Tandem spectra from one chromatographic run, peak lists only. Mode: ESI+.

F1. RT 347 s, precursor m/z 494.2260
1. 104.975(28)
2. 107.134(24)
3. 147.066(37)
4. 184.074(27)
5. 191.055(39)
6. 202.084(670)
7. 313.152(50)
8. 325.150(117)
9. 369.143(72)
10. 494.226(999)

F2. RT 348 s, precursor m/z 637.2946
1. 86.097(105)
2. 212.066(286)
3. 224.066(646)
4. 329.124(160)
5. 335.134(71)
6. 343.141(139)
7. 344.148(147)
8. 345.155(627)
9. 347.135(99)
10. 387.132(100)
11. 388.136(264)
12. 389.145(372)
13. 468.224(385)
14. 470.242(87)
15. 512.213(941)
16. 513.215(66)
17. 514.228(175)
18. 637.297(999)

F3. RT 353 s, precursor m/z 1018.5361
1. 76.093(42)
2. 86.098(55)
3. 404.863(54)
4. 462.244(90)
5. 464.249(181)
6. 549.283(94)
7. 594.895(52)
8. 701.805(58)
9. 988.521(103)
10. 1002.630(64)
11. 1018.533(999)

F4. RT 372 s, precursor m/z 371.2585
1. 95.086(160)
2. 119.086(174)
3. 123.081(161)
4. 133.101(166)
5. 145.102(133)
6. 147.117(122)
7. 159.117(175)
8. 197.133(123)
9. 211.149(312)
10. 225.165(169)
11. 229.159(193)
12. 243.174(191)
13. 252.188(133)
14. 253.196(182)
15. 261.186(203)
16. 335.237(351)
17. 353.248(830)
18. 371.255(999)

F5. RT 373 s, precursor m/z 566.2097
1. 159.117(28)
2. 227.179(29)
3. 309.827(26)
4. 321.257(26)
5. 361.289(27)
6. 379.299(53)
7. 397.310(117)
8. 409.205(171)
9. 415.320(147)
10. 427.157(42)
11. 427.216(999)
12. 433.333(188)
13. 445.227(931)
14. 463.236(80)
15. 507.174(54)
16. 525.183(539)
17. 543.194(647)
18. 566.206(47)

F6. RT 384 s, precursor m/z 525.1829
1. 91.924(27)
2. 103.864(11)
3. 121.928(12)
4. 251.741(11)
5. 356.705(14)
6. 357.174(11)
7. 407.190(25)
8. 409.205(143)
9. 427.216(744)
10. 427.278(15)
11. 445.227(999)
12. 445.277(15)
13. 463.237(82)
14. 468.242(31)
15. 476.200(35)
16. 525.183(370)

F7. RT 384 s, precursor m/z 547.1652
1. 216.055(12)
2. 293.815(12)
3. 354.252(27)
4. 371.259(26)
5. 372.262(20)
6. 409.206(79)
7. 427.216(291)
8. 440.428(16)
9. 445.227(342)
10. 463.241(25)
11. 467.211(15)
12. 529.154(116)
13. 547.166(999)

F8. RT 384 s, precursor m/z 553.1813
1. 164.921(999)
2. 455.213(18)
3. 455.314(158)
4. 473.323(30)
5. 553.183(141)

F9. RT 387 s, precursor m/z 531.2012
1. 91.924(18)
2. 109.036(11)
3. 142.939(999)
4. 361.756(11)
5. 411.251(439)
6. 433.237(16)
7. 531.201(919)

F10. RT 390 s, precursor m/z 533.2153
1. 142.939(999)
2. 413.266(130)
3. 417.238(29)
4. 533.216(225)

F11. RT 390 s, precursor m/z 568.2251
1. 393.210(268)
2. 409.206(11)
3. 411.221(603)
4. 429.231(438)
5. 447.242(385)
6. 465.253(53)
7. 470.252(11)
8. 491.178(70)
9. 509.188(180)
10. 527.199(999)
11. 545.209(222)
12. 568.226(21)

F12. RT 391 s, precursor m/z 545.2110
1. 91.923(48)
2. 97.969(32)
3. 129.872(32)
4. 224.835(34)
5. 245.882(30)
6. 264.314(38)
7. 393.210(221)
8. 411.222(576)
9. 429.234(470)
10. 447.242(355)
11. 465.254(47)
12. 482.818(33)
13. 491.176(89)
14. 509.189(168)
15. 527.199(999)
16. 545.212(233)

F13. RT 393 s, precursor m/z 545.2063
1. 151.915(34)
2. 161.039(31)
3. 393.211(189)
4. 409.186(38)
5. 411.221(548)
6. 429.233(425)
7. 441.446(34)
8. 447.243(300)
9. 465.256(49)
10. 489.755(35)
11. 491.176(53)
12. 509.192(155)
13. 523.921(36)
14. 527.199(999)

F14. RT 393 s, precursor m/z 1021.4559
1. 91.921(13)
2. 142.939(956)
3. 355.264(152)
4. 355.304(11)
5. 356.267(68)
6. 357.271(16)
7. 373.274(100)
8. 374.278(52)
9. 408.311(16)
10. 413.266(202)
11. 431.275(12)
12. 515.205(27)
13. 533.216(999)
14. 551.228(27)
15. 923.499(13)

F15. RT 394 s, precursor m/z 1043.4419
1. 86.022(20)
2. 105.136(21)
3. 142.939(489)
4. 144.165(24)
5. 164.921(999)
6. 193.237(29)
7. 244.879(53)
8. 262.860(51)
9. 262.888(951)
10. 298.059(23)
11. 413.267(164)
12. 457.330(87)
13. 533.214(87)
14. 653.165(87)
15. 791.575(27)
16. 883.976(27)

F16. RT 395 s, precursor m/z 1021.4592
1. 91.924(22)
2. 142.939(999)
3. 355.263(61)
4. 356.268(11)
5. 373.274(52)
6. 374.278(27)
7. 408.310(14)
8. 413.266(212)
9. 431.276(16)
10. 515.205(32)
11. 529.052(11)
12. 533.131(18)
13. 533.216(944)
14. 551.224(33)
15. 923.494(17)

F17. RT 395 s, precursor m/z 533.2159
1. 142.939(999)
2. 413.267(131)
3. 417.238(22)
4. 533.216(227)

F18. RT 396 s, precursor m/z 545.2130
1. 136.838(54)
2. 268.699(62)
3. 393.211(156)
4. 411.220(648)
5. 429.233(319)
6. 429.301(185)
7. 447.245(313)
8. 453.120(65)
9. 465.251(67)
10. 491.175(72)
11. 498.999(66)
12. 509.189(135)
13. 527.200(999)
14. 545.210(243)

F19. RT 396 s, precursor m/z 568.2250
1. 91.923(11)
2. 393.210(247)
3. 409.206(14)
4. 411.221(589)
5. 429.232(463)
6. 447.242(385)
7. 465.254(53)
8. 470.304(29)
9. 488.307(74)
10. 491.178(81)
11. 509.189(168)
12. 527.199(999)
13. 545.210(240)
14. 568.225(24)

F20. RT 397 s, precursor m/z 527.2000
1. 91.924(62)
2. 209.869(36)
3. 272.022(34)
4. 393.210(405)
5. 411.221(999)
6. 429.232(738)
7. 447.242(587)
8. 462.813(36)
9. 463.236(70)
10. 465.256(57)
11. 491.178(114)
12. 509.190(257)
13. 527.199(994)

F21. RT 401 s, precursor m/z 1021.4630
1. 117.868(25)
2. 142.939(999)
3. 154.083(26)
4. 413.266(167)
5. 431.278(31)
6. 435.103(29)
7. 515.208(45)
8. 533.216(966)
9. 551.223(53)
10. 646.812(37)
11. 655.210(40)

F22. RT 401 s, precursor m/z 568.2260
1. 107.086(21)
2. 172.942(15)
3. 303.126(15)
4. 317.143(14)
5. 393.210(336)
6. 409.207(20)
7. 411.221(999)
8. 429.232(593)
9. 434.235(21)
10. 447.242(168)
11. 452.248(13)
12. 465.252(15)
13. 491.178(127)
14. 509.189(391)
15. 527.199(571)
16. 545.210(420)
17. 550.211(16)
18. 568.225(24)

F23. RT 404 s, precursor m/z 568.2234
1. 91.922(40)
2. 185.916(29)
3. 384.301(38)
4. 393.210(303)
5. 411.221(999)
6. 429.231(663)
7. 447.245(211)
8. 451.276(37)
9. 470.287(41)
10. 491.181(149)
11. 509.188(333)
12. 527.199(689)
13. 545.210(427)
14. 550.288(168)
15. 550.358(36)

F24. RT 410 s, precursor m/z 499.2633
1. 90.977(382)
2. 158.963(14)
3. 226.952(19)
4. 227.241(11)
5. 309.820(11)
6. 417.238(20)
7. 431.278(369)
8. 435.246(21)
9. 453.259(999)
10. 453.312(16)

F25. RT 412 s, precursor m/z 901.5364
1. 312.830(15)
2. 387.224(27)
3. 393.211(35)
4. 405.234(17)
5. 411.221(176)
6. 429.232(290)
7. 447.179(32)
8. 447.242(848)
9. 447.307(20)
10. 465.253(999)
11. 483.264(34)
12. 488.269(36)
13. 493.252(22)
14. 511.260(29)
15. 855.529(437)
16. 870.031(15)
17. 873.544(71)
18. 896.563(17)

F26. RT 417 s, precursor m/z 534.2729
1. 248.129(12)
2. 326.212(52)
3. 344.222(250)
4. 362.233(999)
5. 393.211(27)
6. 411.221(96)
7. 417.231(10)
8. 429.232(167)
9. 447.242(456)
10. 465.253(535)
11. 483.264(47)
12. 488.268(18)
13. 493.247(43)
14. 511.259(130)

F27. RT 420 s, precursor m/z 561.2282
1. 91.921(18)
2. 91.926(21)
3. 116.838(17)
4. 133.853(15)
5. 147.144(15)
6. 243.088(205)
7. 346.748(17)
8. 378.022(19)
9. 378.154(404)
10. 431.278(98)
11. 451.210(20)
12. 469.224(126)
13. 487.234(195)
14. 497.213(27)
15. 505.799(20)
16. 515.151(36)
17. 515.230(999)
18. 533.240(52)

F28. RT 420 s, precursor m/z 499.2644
1. 90.977(214)
2. 431.277(310)
3. 435.251(16)
4. 453.259(999)

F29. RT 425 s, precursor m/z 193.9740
1. 82.934(181)
2. 102.022(144)
3. 111.969(457)
4. 130.017(470)
5. 135.044(999)
6. 141.970(242)
7. 152.948(467)
8. 170.958(456)
9. 170.974(484)

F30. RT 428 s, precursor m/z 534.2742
1. 91.922(15)
2. 262.923(22)
3. 346.202(10)
4. 393.208(24)
5. 411.221(103)
6. 429.231(245)
7. 447.179(19)
8. 447.242(573)
9. 465.253(999)
10. 483.264(190)
11. 488.269(34)
12. 493.246(135)
13. 511.259(168)
14. 534.272(13)

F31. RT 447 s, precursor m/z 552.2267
1. 81.071(32)
2. 154.933(35)
3. 172.943(40)
4. 175.149(31)
5. 201.164(166)
6. 215.180(51)
7. 251.096(31)
8. 331.159(29)
9. 395.226(593)
10. 413.237(999)
11. 431.248(453)
12. 436.249(41)
13. 449.256(104)
14. 454.302(376)
15. 493.194(549)
16. 511.126(29)
17. 511.204(889)
18. 529.216(173)

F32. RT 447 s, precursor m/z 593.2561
1. 107.086(26)
2. 154.933(25)
3. 172.942(22)
4. 180.102(112)
5. 201.164(125)
6. 215.180(36)
7. 257.164(23)
8. 303.170(96)
9. 305.145(23)
10. 395.226(436)
11. 413.237(762)
12. 431.248(303)
13. 436.253(22)
14. 449.256(90)
15. 493.194(466)
16. 511.204(999)
17. 529.214(175)
18. 552.232(41)

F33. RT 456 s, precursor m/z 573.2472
1. 142.939(845)
2. 358.284(50)
3. 453.299(999)
4. 457.270(43)
5. 463.233(68)
6. 475.280(55)
7. 522.555(38)
8. 573.247(998)

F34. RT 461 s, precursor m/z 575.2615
1. 95.988(22)
2. 100.896(18)
3. 131.152(16)
4. 142.939(999)
5. 228.864(19)
6. 450.157(31)
7. 455.313(569)
8. 459.284(26)
9. 575.259(252)

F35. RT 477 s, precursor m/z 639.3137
1. 104.895(20)
2. 174.827(19)
3. 210.051(44)
4. 211.058(58)
5. 212.066(265)
6. 224.066(999)
7. 309.823(36)
8. 313.152(146)
9. 315.170(96)
10. 335.134(856)
11. 337.150(315)
12. 347.135(312)
13. 349.149(32)
14. 353.145(24)
15. 434.873(28)
16. 435.249(35)
17. 512.228(24)
18. 639.313(330)

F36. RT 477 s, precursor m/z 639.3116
1. 106.126(22)
2. 202.084(26)
3. 210.049(52)
4. 211.058(72)
5. 212.066(333)
6. 224.066(999)
7. 243.046(22)
8. 313.152(199)
9. 315.167(127)
10. 335.134(999)
11. 337.150(313)
12. 347.135(288)
13. 349.152(29)
14. 437.158(21)
15. 514.221(27)
16. 553.227(24)
17. 619.304(46)
18. 639.314(366)

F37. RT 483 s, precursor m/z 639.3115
1. 202.085(40)
2. 210.051(65)
3. 211.058(67)
4. 212.066(314)
5. 224.066(999)
6. 313.153(193)
7. 315.168(109)
8. 325.154(29)
9. 335.134(950)
10. 335.175(43)
11. 337.150(354)
12. 347.134(402)
13. 463.289(26)
14. 471.153(26)
15. 514.230(26)
16. 610.739(29)
17. 619.308(51)
18. 639.314(420)

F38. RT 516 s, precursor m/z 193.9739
1. 86.990(100)
2. 102.023(119)
3. 111.969(249)
4. 114.862(100)
5. 130.017(328)
6. 135.044(999)
7. 141.971(164)
8. 149.059(125)
9. 152.947(353)
10. 153.041(134)
11. 170.958(377)
12. 170.972(242)

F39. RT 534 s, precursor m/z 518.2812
1. 309.855(10)
2. 395.225(38)
3. 413.236(238)
4. 431.247(649)
5. 449.258(999)
6. 449.307(11)
7. 449.326(13)
8. 454.261(12)
9. 467.268(240)
10. 472.275(62)
11. 477.250(33)
12. 495.264(70)

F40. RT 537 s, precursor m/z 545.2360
1. 77.922(13)
2. 201.046(15)
3. 363.795(14)
4. 402.335(15)
5. 453.226(87)
6. 471.239(134)
7. 481.224(249)
8. 499.235(999)
9. 517.246(424)
10. 517.323(17)
11. 540.262(27)

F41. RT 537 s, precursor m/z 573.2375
1. 91.923(19)
2. 188.201(10)
3. 386.470(10)
4. 419.252(19)
5. 437.264(999)
6. 505.252(242)
7. 573.239(105)

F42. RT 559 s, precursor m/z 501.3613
1. 309.809(18)
2. 312.274(11)
3. 335.256(12)
4. 434.388(13)
5. 483.346(206)
6. 501.355(999)

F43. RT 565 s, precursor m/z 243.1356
1. 172.086(40)
2. 243.136(999)

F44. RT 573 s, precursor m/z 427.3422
1. 81.071(13)
2. 95.086(24)
3. 109.102(17)
4. 149.096(314)
5. 149.133(12)
6. 189.128(52)
7. 267.080(9)
8. 301.216(15)
9. 427.340(999)

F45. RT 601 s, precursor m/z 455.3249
1. 81.071(22)
2. 95.086(33)
3. 105.103(21)
4. 107.087(33)
5. 109.102(32)
6. 115.037(999)
7. 121.102(23)
8. 123.117(20)
9. 133.102(22)
10. 183.024(19)
11. 327.693(19)
12. 363.286(92)
13. 363.994(19)
14. 437.341(19)

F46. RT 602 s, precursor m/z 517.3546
1. 81.071(20)
2. 176.993(51)
3. 195.003(25)
4. 203.068(22)
5. 251.029(50)
6. 321.276(25)
7. 337.272(152)
8. 376.718(15)
9. 424.292(19)
10. 425.244(22)
11. 425.303(25)
12. 466.137(15)
13. 499.340(348)
14. 502.324(27)
15. 517.350(999)

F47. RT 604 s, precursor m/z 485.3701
1. 91.924(8)
2. 95.086(7)
3. 187.037(347)
4. 214.197(7)
5. 313.273(12)
6. 321.277(434)
7. 467.348(15)
8. 485.369(999)

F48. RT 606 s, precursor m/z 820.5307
1. 91.918(41)
2. 91.924(70)
3. 116.934(42)
4. 133.828(33)
5. 149.873(43)
6. 155.078(39)
7. 184.073(41)
8. 203.053(81)
9. 283.019(601)
10. 334.272(166)
11. 348.288(224)
12. 502.105(51)
13. 538.520(84)
14. 560.502(999)
15. 578.512(101)
16. 608.942(48)
17. 820.528(740)

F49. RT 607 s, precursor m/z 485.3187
1. 187.037(694)
2. 313.274(11)
3. 321.277(999)
4. 485.323(759)

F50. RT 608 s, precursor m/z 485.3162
1. 82.896(13)
2. 91.924(22)
3. 123.042(15)
4. 153.025(14)
5. 187.037(785)
6. 313.274(25)
7. 321.277(999)
8. 424.174(14)
9. 485.317(771)

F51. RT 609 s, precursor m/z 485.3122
1. 81.071(25)
2. 123.042(31)
3. 124.928(20)
4. 187.037(628)
5. 313.273(75)
6. 321.277(999)
7. 322.279(25)
8. 485.306(410)

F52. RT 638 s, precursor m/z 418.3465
1. 81.070(24)
2. 95.086(28)
3. 97.102(13)
4. 109.102(36)
5. 123.117(29)
6. 136.052(74)
7. 137.060(188)
8. 138.068(112)
9. 150.068(80)
10. 151.076(144)
11. 152.083(21)
12. 161.060(19)
13. 163.076(29)
14. 175.076(38)
15. 177.091(322)
16. 191.107(68)
17. 386.280(35)
18. 400.334(999)

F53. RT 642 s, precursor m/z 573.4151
1. 79.055(13)
2. 81.071(25)
3. 95.086(34)
4. 109.102(16)
5. 114.103(30)
6. 135.118(17)
7. 145.101(15)
8. 164.008(15)
9. 176.191(16)
10. 197.081(30)
11. 309.206(20)
12. 341.243(130)
13. 505.327(791)
14. 505.403(27)
15. 527.307(64)
16. 555.405(42)
17. 573.414(999)

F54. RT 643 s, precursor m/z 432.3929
1. 81.071(19)
2. 89.060(18)
3. 95.086(23)
4. 109.101(23)
5. 122.073(15)
6. 123.081(13)
7. 149.096(250)
8. 150.068(145)
9. 150.100(121)
10. 151.076(625)
11. 152.083(59)
12. 164.084(33)
13. 175.076(25)
14. 177.091(20)
15. 189.092(28)
16. 191.107(205)
17. 205.123(13)
18. 414.349(999)

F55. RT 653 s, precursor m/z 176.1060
1. 82.053(84)
2. 93.045(42)
3. 94.053(137)
4. 95.061(43)
5. 96.045(15)
6. 108.069(47)
7. 109.040(25)
8. 120.056(14)
9. 134.071(431)
10. 135.079(999)
11. 136.074(22)
12. 136.087(11)
13. 149.082(12)
14. 153.090(38)
15. 161.082(20)
16. 176.106(431)

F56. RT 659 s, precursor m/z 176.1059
1. 82.053(86)
2. 93.045(42)
3. 94.053(151)
4. 95.061(44)
5. 96.045(12)
6. 108.069(48)
7. 109.040(25)
8. 120.056(16)
9. 134.071(451)
10. 135.079(999)
11. 136.074(23)
12. 136.087(10)
13. 149.082(13)
14. 153.090(31)
15. 161.082(21)
16. 176.106(418)

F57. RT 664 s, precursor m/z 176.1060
1. 82.053(92)
2. 93.045(45)
3. 94.053(133)
4. 95.061(45)
5. 96.045(13)
6. 108.069(50)
7. 109.040(23)
8. 120.056(17)
9. 134.071(457)
10. 135.079(999)
11. 136.074(24)
12. 136.087(11)
13. 149.082(13)
14. 153.090(39)
15. 161.082(23)
16. 176.106(430)

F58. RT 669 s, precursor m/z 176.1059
1. 82.053(73)
2. 93.045(40)
3. 94.053(150)
4. 95.061(37)
5. 96.045(13)
6. 108.069(45)
7. 109.040(22)
8. 120.056(13)
9. 134.071(439)
10. 135.079(999)
11. 136.074(21)
12. 149.082(11)
13. 153.090(31)
14. 161.082(18)
15. 176.106(409)

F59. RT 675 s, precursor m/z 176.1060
1. 82.053(76)
2. 93.045(43)
3. 94.053(139)
4. 95.061(38)
5. 96.045(14)
6. 108.069(50)
7. 109.040(24)
8. 120.056(14)
9. 134.071(436)
10. 135.079(999)
11. 136.074(25)
12. 136.087(13)
13. 149.082(14)
14. 153.090(38)
15. 161.082(19)
16. 176.106(426)

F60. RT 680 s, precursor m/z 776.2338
1. 91.058(499)
2. 149.045(107)
3. 167.055(232)
4. 223.064(286)
5. 225.043(246)
6. 239.096(70)
7. 268.979(73)
8. 281.051(105)
9. 285.010(596)
10. 297.080(84)
11. 299.062(805)
12. 303.022(62)
13. 355.070(999)
14. 359.029(670)
15. 371.101(326)
16. 373.082(75)
17. 429.089(256)
18. 445.121(66)

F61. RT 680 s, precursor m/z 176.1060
1. 82.053(73)
2. 93.045(44)
3. 94.053(142)
4. 95.061(36)
5. 96.045(14)
6. 108.069(45)
7. 109.040(23)
8. 120.056(14)
9. 134.071(445)
10. 135.079(999)
11. 136.074(16)
12. 136.087(10)
13. 149.082(11)
14. 153.090(33)
15. 161.082(16)
16. 176.106(386)

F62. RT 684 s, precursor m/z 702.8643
1. 90.977(395)
2. 158.964(504)
3. 226.952(999)
4. 250.252(16)
5. 272.169(10)
6. 294.938(62)
7. 362.927(180)
8. 430.916(52)
9. 613.075(11)
10. 634.445(13)

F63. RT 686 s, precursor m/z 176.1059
1. 82.053(68)
2. 93.045(38)
3. 94.053(121)
4. 95.061(34)
5. 96.045(14)
6. 108.069(41)
7. 109.040(24)
8. 120.056(13)
9. 134.071(410)
10. 135.079(999)
11. 136.074(21)
12. 136.087(12)
13. 149.082(12)
14. 153.090(39)
15. 161.082(17)
16. 176.106(443)

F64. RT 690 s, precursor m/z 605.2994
1. 77.931(17)
2. 81.071(27)
3. 90.977(68)
4. 104.993(425)
5. 145.100(18)
6. 145.990(21)
7. 158.964(51)
8. 217.081(46)
9. 226.952(59)
10. 326.304(25)
11. 409.305(52)
12. 469.259(38)
13. 469.327(999)

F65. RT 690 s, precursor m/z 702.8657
1. 90.977(393)
2. 158.964(512)
3. 206.204(11)
4. 226.952(999)
5. 249.800(10)
6. 291.801(11)
7. 294.939(68)
8. 327.291(11)
9. 362.884(12)
10. 362.927(182)
11. 430.912(45)

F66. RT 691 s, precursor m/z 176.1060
1. 82.053(59)
2. 93.045(40)
3. 94.053(136)
4. 95.061(35)
5. 96.045(13)
6. 108.069(43)
7. 109.040(22)
8. 120.056(14)
9. 134.071(433)
10. 135.079(999)
11. 136.074(19)
12. 136.087(11)
13. 149.082(11)
14. 153.090(36)
15. 161.082(15)
16. 176.106(413)

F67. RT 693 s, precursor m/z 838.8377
1. 90.977(293)
2. 109.907(16)
3. 158.964(461)
4. 226.952(999)
5. 294.938(67)
6. 362.927(250)
7. 430.915(143)
8. 722.370(17)

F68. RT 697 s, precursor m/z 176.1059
1. 82.053(63)
2. 93.045(42)
3. 94.053(141)
4. 95.061(36)
5. 96.045(15)
6. 108.069(44)
7. 109.040(24)
8. 120.056(15)
9. 134.071(443)
10. 135.079(999)
11. 136.074(19)
12. 136.087(10)
13. 149.082(10)
14. 153.090(35)
15. 161.082(14)
16. 176.106(413)

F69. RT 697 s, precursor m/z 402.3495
1. 81.070(11)
2. 83.086(23)
3. 97.102(21)
4. 108.057(17)
5. 109.065(13)
6. 121.065(22)
7. 136.052(162)
8. 137.060(404)
9. 138.068(271)
10. 149.060(18)
11. 149.096(12)
12. 150.068(103)
13. 163.076(54)
14. 177.091(561)
15. 191.107(31)
16. 192.114(22)
17. 206.130(11)
18. 402.350(999)

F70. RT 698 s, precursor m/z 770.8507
1. 90.977(372)
2. 158.964(496)
3. 226.952(999)
4. 226.975(18)
5. 294.940(55)
6. 309.774(12)
7. 362.927(215)
8. 430.915(87)

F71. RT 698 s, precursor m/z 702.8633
1. 90.977(420)
2. 158.964(532)
3. 226.952(999)
4. 294.939(63)
5. 362.883(13)
6. 362.927(185)
7. 430.913(33)

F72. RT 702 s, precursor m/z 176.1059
1. 82.053(65)
2. 93.045(42)
3. 94.053(143)
4. 95.061(37)
5. 96.045(15)
6. 108.069(44)
7. 109.040(26)
8. 120.056(13)
9. 134.072(438)
10. 135.079(999)
11. 136.075(23)
12. 136.087(11)
13. 149.082(15)
14. 153.090(41)
15. 161.082(15)
16. 176.106(435)

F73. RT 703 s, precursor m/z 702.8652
1. 90.977(382)
2. 158.964(525)
3. 226.952(999)
4. 294.939(54)
5. 362.926(174)
6. 430.914(42)

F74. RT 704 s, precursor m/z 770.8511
1. 90.977(359)
2. 158.964(506)
3. 226.952(999)
4. 294.938(49)
5. 362.927(213)
6. 430.914(91)
7. 543.516(11)
8. 706.257(11)

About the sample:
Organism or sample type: Mus musculus
Instrument: Q Exactive
Preparation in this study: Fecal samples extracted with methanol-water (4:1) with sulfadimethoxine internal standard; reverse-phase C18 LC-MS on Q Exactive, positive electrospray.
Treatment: iron-deficient diet
Material: feces
Health: healthy
Extract: methanol-water (4:1)
Time: day 75
Method: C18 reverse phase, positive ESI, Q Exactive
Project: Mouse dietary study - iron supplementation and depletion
